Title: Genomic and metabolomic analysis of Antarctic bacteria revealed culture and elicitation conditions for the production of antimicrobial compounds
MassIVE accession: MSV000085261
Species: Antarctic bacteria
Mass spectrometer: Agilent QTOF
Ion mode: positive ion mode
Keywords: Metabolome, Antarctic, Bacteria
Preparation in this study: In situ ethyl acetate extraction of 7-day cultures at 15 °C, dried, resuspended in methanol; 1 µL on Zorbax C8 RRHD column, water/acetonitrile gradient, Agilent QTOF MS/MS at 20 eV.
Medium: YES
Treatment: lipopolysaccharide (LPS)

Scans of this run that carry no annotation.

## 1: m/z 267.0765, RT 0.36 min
Moderate [5–25 %] | 55.9350; 82.0416; 87.9255; 88.9656; 93.0425; 94.0384; 146.0705
Intense [> 25 %] | 92.0259; 109.0526; 119.0345; 136.0583

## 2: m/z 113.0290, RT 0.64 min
Moderate [5–25 %] | 51.0237; 52.0149; 57.9868; 59.9899; 68.9780; 70.9917
Intense [> 25 %] | 50.0125; 51.9377; 55.9343; 56.0471; 56.9795; 57.9350; 59.9294; 74.9364

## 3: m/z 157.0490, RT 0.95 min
Moderate [5–25 %] | 55.9203; 56.9249; 57.9922; 68.0056; 68.9804; 69.0195; 113.0192
Intense [> 25 %] | 51.0101; 63.0093; 67.0024; 77.0202; 89.0197; 154.0367

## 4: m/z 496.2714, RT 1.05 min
Intense [> 25 %] | 52.9971; 67.0564; 73.0081; 94.0626; 95.0412; 96.0769; 106.0693; 108.0840; 112.0750; 138.0714; 147.0929; 152.0559; 161.0637; 167.0671; 188.1075; 210.0632; 222.9954; 226.0886; 243.0975; 252.1610; 282.1644; 308.1725

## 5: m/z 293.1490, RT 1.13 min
Moderate [5–25 %] | 57.0227; 72.0049; 78.0347; 79.0302; 80.0387; 89.0234; 90.0306; 91.0394; 93.0406; 95.0013; 103.0403; 104.0307; 120.0646; 121.0656; 133.0566; 139.0348; 145.0522
Intense [> 25 %] | 71.0019; 77.0269; 131.0408; 132.0489; 147.0712

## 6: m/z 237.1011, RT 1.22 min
Faint [≤ 5 %] | 154.0281
Moderate [5–25 %] | 51.0133; 63.0076; 66.0287; 77.0210; 87.9958; 89.0192; 92.0307; 117.0293
Intense [> 25 %] | 65.0238; 91.0339

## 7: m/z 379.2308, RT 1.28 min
Moderate [5–25 %] | 57.0185; 105.0275; 118.0300; 144.0037; 151.1870; 161.0118; 196.0360; 206.0401; 215.0173; 297.0347
Intense [> 25 %] | 57.0543; 65.0190; 106.0246; 122.0269; 130.0319; 149.0571; 166.0160; 176.0819; 185.0584; 188.0299; 218.0275; 294.0511

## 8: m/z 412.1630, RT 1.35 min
Faint [≤ 5 %] | 57.0689
Moderate [5–25 %] | 80.0208; 107.0335; 109.0497; 119.0549; 135.0491; 149.9980; 165.0195; 167.0233; 183.0493; 190.0261
Intense [> 25 %] | 134.0457; 182.0511

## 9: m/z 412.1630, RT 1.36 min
Faint [≤ 5 %] | 77.0349; 108.0426; 215.0329
Moderate [5–25 %] | 67.0559; 69.0324; 71.0124; 92.0218; 107.0339; 109.0492; 135.0477; 149.9961; 165.0215; 167.0271
Intense [> 25 %] | 134.0442; 182.0490

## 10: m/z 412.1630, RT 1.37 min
Faint [≤ 5 %] | 97.9350; 119.0314
Moderate [5–25 %] | 78.0396; 92.0230; 107.0366; 108.0415; 109.0497; 122.9840; 129.0599; 135.0450; 140.0254; 149.9968; 165.0210; 167.0255
Intense [> 25 %] | 134.0445; 182.0479

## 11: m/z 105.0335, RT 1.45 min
Moderate [5–25 %] | 52.0319; 60.0024
Intense [> 25 %] | 50.0169; 51.0246; 61.0093; 73.0089; 74.0180

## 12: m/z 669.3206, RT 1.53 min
Moderate [5–25 %] | 70.0629; 83.0496; 86.0992; 112.0360; 137.0561; 150.0502; 154.0443; 166.0782; 205.0961; 209.0899; 223.1036; 228.0826; 255.0636; 263.0989; 279.1281; 337.1834
Intense [> 25 %] | 273.0847; 326.1435; 327.1494; 372.1492; 373.1528; 485.1909

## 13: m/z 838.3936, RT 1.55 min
Moderate [5–25 %] | 70.0654; 163.0809; 209.0867; 237.1173; 255.0726; 273.0791; 277.1153; 308.1551; 312.1250; 320.1547; 372.1479; 373.1474; 391.1909; 423.1971; 470.2084; 471.2091; 541.2478; 580.2526; 636.2578
Intense [> 25 %] | 326.1479; 469.1994; 540.2408

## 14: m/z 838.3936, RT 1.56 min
Moderate [5–25 %] | 177.1005; 227.0761; 237.1169; 263.0945; 277.1149; 308.1510; 312.1264; 320.1478; 326.1441; 327.1555; 372.1517; 423.1945; 471.2036; 479.1920; 483.1763; 541.2377; 580.2318; 654.2613
Intense [> 25 %] | 209.0876; 469.2024; 470.2102; 540.2414

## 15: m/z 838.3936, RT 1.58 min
Moderate [5–25 %] | 114.0896; 132.1001; 177.0959; 209.0878; 227.0741; 276.1685; 277.1141; 308.1545; 311.1188; 327.1458; 354.1386; 372.1531; 373.1537; 471.2086; 484.1825; 493.1931; 541.2495; 542.2532
Intense [> 25 %] | 326.1447; 469.2016; 470.2068; 540.2355

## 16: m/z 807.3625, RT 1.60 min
Moderate [5–25 %] | 144.0732; 163.0891; 177.0976; 209.0831; 262.1489; 263.0973; 277.1085; 308.1605; 391.1884; 470.2153; 479.1934; 536.2669; 538.2205
Intense [> 25 %] | 227.0757; 276.1655; 312.1296; 326.1414; 327.1473; 423.1962; 424.1930; 467.1856; 469.2071

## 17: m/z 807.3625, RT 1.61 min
Moderate [5–25 %] | 70.0640; 86.0580; 138.0505; 223.1012; 237.1212; 262.1428; 334.1292; 372.1537; 468.1965; 519.2050; 538.2225; 539.2236
Intense [> 25 %] | 177.0983; 209.0869; 227.0769; 276.1658; 277.1135; 326.1441; 327.1510; 423.1916; 467.1863; 469.1988

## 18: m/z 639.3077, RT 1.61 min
Moderate [5–25 %] | 86.0935; 150.0513; 153.0677; 227.0715; 229.0882; 307.1254; 315.1276; 326.1451; 359.1361; 371.1625; 430.1873; 455.1895; 456.1877; 469.1927
Intense [> 25 %] | 138.0483; 152.0660; 191.0761; 249.1200; 259.0663; 312.1284; 358.1292; 427.1894

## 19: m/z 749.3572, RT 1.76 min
Moderate [5–25 %] | 165.0982; 177.0976; 227.0771; 228.0803; 263.0968; 276.1718; 286.1184; 324.1289; 325.1303; 334.1360; 379.1708; 453.1721; 469.2041; 479.1890; 522.2274
Intense [> 25 %] | 277.1112; 308.1575; 312.1346; 326.1435; 327.1499; 423.1913; 467.1812

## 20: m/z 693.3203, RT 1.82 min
Moderate [5–25 %] | 86.0787; 112.0143; 138.0289; 166.0485; 174.0179; 251.0260; 253.0434; 253.0634; 257.0377; 264.0382; 280.0180; 280.0350; 397.0760; 510.0995; 511.1110
Intense [> 25 %] | 279.0241; 279.0705; 297.0249; 350.0777; 351.0769; 396.0752; 509.1006

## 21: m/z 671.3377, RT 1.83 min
Faint [≤ 5 %] | 68.0352; 87.0817; 133.0748; 188.0340; 497.4710
Moderate [5–25 %] | 70.0515; 72.0299; 72.0671; 86.0794; 100.0202; 124.0844; 140.0779; 175.0260; 192.0261; 203.0987; 229.0508; 257.0404
Intense [> 25 %] | 86.0438; 132.0764; 174.0218

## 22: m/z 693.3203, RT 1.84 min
Moderate [5–25 %] | 70.0636; 174.0583; 214.0819; 225.1147; 279.1293; 298.0877; 320.1614; 336.1328; 351.1504; 368.1525; 382.1205; 414.1620; 511.2144
Intense [> 25 %] | 86.0942; 251.0756; 257.0888; 279.0757; 297.0815; 315.0905; 350.1427; 396.1477; 509.1966

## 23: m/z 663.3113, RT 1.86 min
Moderate [5–25 %] | 86.0835; 138.0330; 140.0520; 166.0608; 237.0329; 237.0906; 239.0114; 239.0453; 243.0415; 244.0458; 263.0655; 263.1030; 264.0418; 265.0243; 284.0359; 337.0935; 383.0933; 480.1284
Intense [> 25 %] | 283.0355; 336.0898; 382.0904; 479.1302

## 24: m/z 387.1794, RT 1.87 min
Moderate [5–25 %] | 91.0454; 103.0409; 106.0604
Intense [> 25 %] | 77.0287; 79.0443; 105.0568

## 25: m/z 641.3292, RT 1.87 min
Faint [≤ 5 %] | 203.1156
Moderate [5–25 %] | 72.0336; 100.0256; 114.0759; 124.0950; 133.0886; 161.0204; 215.0541; 243.0457
Intense [> 25 %] | 70.0560; 86.0855; 132.0853; 160.0189

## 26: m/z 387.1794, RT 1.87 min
Faint [≤ 5 %] | 104.0431
Moderate [5–25 %] | 91.0424; 103.0403; 106.0609
Intense [> 25 %] | 77.0285; 79.0447; 105.0567

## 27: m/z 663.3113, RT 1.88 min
Moderate [5–25 %] | 70.0624; 98.0924; 112.0340; 138.0491; 140.0621; 160.0376; 237.0592; 237.1166; 239.0748; 243.0789; 265.0550; 266.0577; 284.0712; 321.1327; 337.1362; 383.1366; 384.1421; 480.1857
Intense [> 25 %] | 283.0681; 336.1310; 382.1332; 479.1842

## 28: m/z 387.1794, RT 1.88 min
Moderate [5–25 %] | 80.0568; 91.0532; 103.0533; 106.0704
Intense [> 25 %] | 77.0378; 79.0536; 105.0692

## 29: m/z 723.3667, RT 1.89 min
Moderate [5–25 %] | 70.0638; 71.0709; 132.0997; 163.0814; 165.0976; 177.0983; 242.0753; 277.1158; 313.1295; 320.1534; 396.1877; 423.2016; 424.1876; 442.1891; 469.1920; 521.2346; 540.2432
Intense [> 25 %] | 227.0782; 312.1271; 326.1432; 327.1508; 539.2415

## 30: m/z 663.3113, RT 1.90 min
Moderate [5–25 %] | 71.0679; 112.0366; 138.0517; 160.0384; 166.0823; 200.0284; 237.0588; 237.1217; 239.0820; 263.0978; 263.1383; 264.0729; 265.0559; 282.0807; 337.1285; 383.1418; 435.2006; 480.1824
Intense [> 25 %] | 283.0683; 336.1312; 382.1311; 479.1833

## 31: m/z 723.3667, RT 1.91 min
Moderate [5–25 %] | 70.0693; 133.1080; 138.0515; 163.0821; 227.0787; 228.0800; 276.1687; 277.1148; 306.1143; 308.1519; 334.1657; 396.1513; 396.1851; 409.1785; 424.1864; 521.2298; 522.2355
Intense [> 25 %] | 177.0988; 312.1384; 326.1465; 327.1473; 539.2432

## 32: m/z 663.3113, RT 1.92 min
Moderate [5–25 %] | 70.0361; 86.0610; 96.0479; 111.9889; 224.9659; 225.9721; 236.9616; 238.9843; 249.0183; 263.0274; 263.9972; 296.9571; 336.9952; 363.9806; 382.9848; 451.0146; 479.9980
Intense [> 25 %] | 264.9453; 282.9515; 335.9946; 381.9812; 478.9882

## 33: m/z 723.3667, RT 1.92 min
Moderate [5–25 %] | 86.0591; 137.9965; 163.0176; 209.0050; 226.9897; 262.9908; 276.0561; 276.9993; 320.0281; 396.0244; 423.0293; 424.0264; 424.0491; 443.0106; 521.0211
Intense [> 25 %] | 177.0267; 312.0000; 326.0155; 327.0175; 442.0069; 467.9984; 539.0240

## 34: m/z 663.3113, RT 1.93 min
Moderate [5–25 %] | 161.0283; 166.0636; 214.0192; 225.0377; 237.0347; 243.0495; 253.0242; 263.0670; 263.1080; 284.0374; 350.1094; 383.0941; 435.1429; 451.1454; 452.1445; 480.1465
Intense [> 25 %] | 265.0279; 283.0349; 336.0919; 337.0952; 382.0932; 479.1306

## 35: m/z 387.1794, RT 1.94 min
Faint [≤ 5 %] | 53.0321
Moderate [5–25 %] | 91.0437; 93.0592; 103.0421; 106.0607
Intense [> 25 %] | 77.0307; 79.0455; 105.0579

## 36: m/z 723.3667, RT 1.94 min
Moderate [5–25 %] | 112.0249; 138.0379; 209.0627; 224.0421; 227.0518; 237.0930; 263.0656; 276.1331; 277.0761; 277.0933; 313.1004; 343.0905; 424.1497; 442.1385; 468.1428; 540.1968
Intense [> 25 %] | 177.0827; 312.0952; 326.1090; 327.1142; 423.1526; 539.1857

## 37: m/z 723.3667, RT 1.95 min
Moderate [5–25 %] | 70.0550; 86.0818; 163.0633; 165.0763; 177.0752; 209.0643; 227.0469; 237.0890; 263.0680; 263.0988; 312.0925; 325.0885; 327.1125; 423.1454; 424.1467; 468.1414; 495.1647
Intense [> 25 %] | 277.0829; 326.1072; 396.1439; 442.1383; 539.1824

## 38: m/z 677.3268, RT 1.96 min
Moderate [5–25 %] | 70.0547; 138.0352; 166.0637; 174.0350; 237.0889; 252.0557; 253.0331; 253.0663; 257.0609; 263.0713; 264.0569; 278.0666; 298.0472; 494.1510
Intense [> 25 %] | 251.0522; 279.0499; 297.0522; 350.1096; 351.1076; 396.1088; 397.1108; 493.1501

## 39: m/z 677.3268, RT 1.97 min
Faint [≤ 5 %] | 138.0342; 252.0519; 253.0658; 322.1523
Moderate [5–25 %] | 166.0667; 174.0346; 175.0389; 237.0918; 251.0518; 257.0626; 278.0567; 280.0453; 298.0545; 351.1118; 397.1011; 465.1593; 494.1567
Intense [> 25 %] | 279.0447; 297.0522; 350.1097; 396.1115; 493.1537

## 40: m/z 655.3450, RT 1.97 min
Faint [≤ 5 %] | 124.0999; 229.0737
Moderate [5–25 %] | 72.0373; 86.0874; 100.0281; 175.0406; 257.0615
Intense [> 25 %] | 70.0582; 132.0875; 174.0375

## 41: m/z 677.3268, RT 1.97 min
Moderate [5–25 %] | 86.0857; 166.0661; 174.0349; 209.0652; 237.0919; 252.0593; 253.0635; 264.0547; 265.0682; 278.0564; 298.0532; 351.1087; 397.1131; 398.1125; 465.1591; 494.1485
Intense [> 25 %] | 251.0520; 279.0449; 297.0540; 350.1101; 396.1085; 493.1519

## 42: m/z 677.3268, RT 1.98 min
Moderate [5–25 %] | 138.0725; 140.0882; 174.0826; 214.0785; 225.0968; 237.1577; 251.1163; 253.1324; 257.1351; 264.1276; 298.1377; 308.2078; 334.2172; 397.2211; 465.2807; 494.2910
Intense [> 25 %] | 279.1193; 297.1290; 350.2029; 351.2040; 396.2154; 493.2808

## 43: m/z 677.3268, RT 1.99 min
Moderate [5–25 %] | 86.1101; 166.1114; 174.0862; 214.0878; 237.1647; 251.1209; 253.1354; 258.1383; 263.1470; 264.1306; 278.1418; 280.1191; 296.1513; 351.2116; 397.2192; 397.2359; 493.2964; 494.2930
Intense [> 25 %] | 279.1248; 297.1388; 350.2095; 396.2212

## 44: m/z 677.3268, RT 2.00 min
Moderate [5–25 %] | 86.1125; 138.0728; 166.1099; 174.0848; 176.1367; 253.1011; 253.1355; 264.1329; 277.1599; 278.1351; 280.1194; 298.1396; 306.1667; 397.2243; 494.2925
Intense [> 25 %] | 251.1257; 279.1200; 297.1347; 350.2098; 351.2088; 396.2217; 493.2887

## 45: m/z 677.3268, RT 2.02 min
Moderate [5–25 %] | 112.0542; 138.0766; 166.1100; 174.0839; 214.0896; 237.1584; 251.1192; 253.1006; 253.1344; 257.1305; 263.1400; 280.1195; 298.1369; 397.2180; 465.2805; 494.2856
Intense [> 25 %] | 279.1202; 297.1333; 350.2044; 351.2080; 396.2220; 493.2872

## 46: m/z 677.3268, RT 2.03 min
Moderate [5–25 %] | 86.1103; 90.0520; 112.0555; 138.0748; 166.1093; 174.0868; 213.1355; 251.1251; 252.1236; 254.1378; 263.1813; 278.1376; 298.1386; 351.2110; 397.2232; 398.2144; 494.2940
Intense [> 25 %] | 279.1206; 297.1393; 350.2100; 396.2218; 493.2946

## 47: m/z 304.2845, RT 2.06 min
Faint [≤ 5 %] | 74.0560; 90.0374
Moderate [5–25 %] | 51.0173; 55.0477; 57.0477; 57.0608; 58.0564; 60.0372; 70.0541
Intense [> 25 %] | 56.0429; 88.0639

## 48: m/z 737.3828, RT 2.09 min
Moderate [5–25 %] | 112.0205; 122.0390; 163.0628; 237.0827; 263.0627; 263.1030; 277.0798; 312.0920; 410.1497; 424.1526; 438.1457; 456.1469; 468.1303; 469.1426; 470.1538; 535.1844; 553.1946
Intense [> 25 %] | 177.0777; 227.0512; 326.1068; 327.1146; 423.1438

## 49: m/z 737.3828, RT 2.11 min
Moderate [5–25 %] | 112.0349; 177.0982; 206.0691; 227.0779; 232.1025; 237.1199; 262.1557; 263.1354; 273.0877; 318.1338; 320.1563; 423.1941; 456.2107; 469.1968; 535.2418; 553.2584; 554.2695
Intense [> 25 %] | 70.0655; 277.1128; 312.1290; 326.1469; 327.1500

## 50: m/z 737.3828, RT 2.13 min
Moderate [5–25 %] | 70.0640; 138.0514; 177.0986; 209.0898; 227.0788; 237.1198; 262.1447; 263.0983; 263.1336; 308.1553; 334.1322; 339.1201; 423.1981; 424.2036; 438.1911; 536.2463; 554.2603
Intense [> 25 %] | 277.1103; 326.1456; 327.1505; 469.2027; 553.2546

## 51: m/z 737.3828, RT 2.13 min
Moderate [5–25 %] | 70.0650; 138.0507; 177.1004; 209.0857; 227.0742; 276.1641; 277.1170; 308.1514; 328.1565; 347.1612; 357.1422; 372.1452; 423.1968; 424.1966; 438.1946; 456.2026; 468.1939; 535.2412; 553.2600
Intense [> 25 %] | 312.1225; 326.1444; 327.1450

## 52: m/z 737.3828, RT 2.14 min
Moderate [5–25 %] | 70.0627; 86.0966; 228.0787; 263.1024; 263.1321; 277.1158; 290.1512; 328.1496; 357.1348; 438.1868; 468.1988; 535.2678; 553.2567
Intense [> 25 %] | 138.0502; 227.0774; 237.1190; 312.1279; 326.1466; 327.1538; 423.1949; 469.2128; 535.2375

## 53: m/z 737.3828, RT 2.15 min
Moderate [5–25 %] | 70.0670; 135.0454; 166.0448; 177.1012; 227.0750; 228.0766; 262.1513; 263.1371; 277.1100; 339.1273; 371.1359; 410.1977; 438.1902; 453.1558; 456.2120; 535.2420; 536.2619
Intense [> 25 %] | 312.1311; 326.1448; 327.1496; 423.2070; 553.2620

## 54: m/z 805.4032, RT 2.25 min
Moderate [5–25 %] | 209.0871; 321.0810; 336.1299; 339.0798; 349.1055; 393.1545; 464.2159; 606.2679; 607.2441; 621.2407; 622.2566
Intense [> 25 %] | 100.0390; 311.0610; 348.0917; 366.1030; 376.0906; 392.1564; 438.1575; 535.2111; 536.2196; 603.2719; 606.2410

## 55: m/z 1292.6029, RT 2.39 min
Faint [≤ 5 %] | 741.2963; 753.3446; 967.4001
Moderate [5–25 %] | 406.1718; 518.2538; 658.2617; 796.3160; 797.3252; 798.3201; 879.3317; 995.3933; 995.4373; 1065.4264; 1067.4304; 1068.4275; 1108.4656; 1178.5054; 1181.5197
Intense [> 25 %] | 1066.4293; 1179.5135; 1180.5164; 1292.5968

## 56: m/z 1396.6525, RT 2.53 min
Faint [≤ 5 %] | 375.1770; 1171.5322
Moderate [5–25 %] | 334.1267; 510.2305; 623.3171; 624.3080; 674.2130; 796.3173; 797.3340; 879.3495; 1172.4746; 1212.5494; 1239.5588; 1286.5607; 1286.6023; 1368.6212
Intense [> 25 %] | 1170.4812; 1171.4757; 1283.5618; 1284.5645; 1285.5815; 1396.6461

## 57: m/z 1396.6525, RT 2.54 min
Moderate [5–25 %] | 86.0938; 203.1369; 375.2241; 384.1939; 453.2054; 510.2177; 623.3141; 639.2344; 796.3190; 797.3240; 819.3014; 951.4088; 956.3839; 984.3535; 1099.4281; 1286.5697
Intense [> 25 %] | 1170.4785; 1171.4805; 1283.5590; 1284.5604; 1285.5782; 1396.6396

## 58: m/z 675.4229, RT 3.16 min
Moderate [5–25 %] | 83.0483; 93.0690; 160.1163; 334.1133; 419.1852
Intense [> 25 %] | 53.0381; 57.0673; 69.0310; 85.0255; 95.0846; 115.0471; 133.1053; 203.0716

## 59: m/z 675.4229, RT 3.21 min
Faint [≤ 5 %] | 350.1312
Moderate [5–25 %] | 85.0285; 367.2083; 396.1530; 541.3446
Intense [> 25 %] | 69.0356; 105.0679; 147.0742; 147.0927; 336.1314

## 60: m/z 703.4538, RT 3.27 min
Moderate [5–25 %] | 68.0449; 86.1027; 91.0520; 107.8583; 133.0595; 178.1142; 219.1039; 703.4528
Intense [> 25 %] | 71.0469; 85.0253; 88.0735; 99.0401; 107.0830; 119.0814; 135.0773; 216.0975; 279.1408; 283.2551; 371.2095; 379.1750
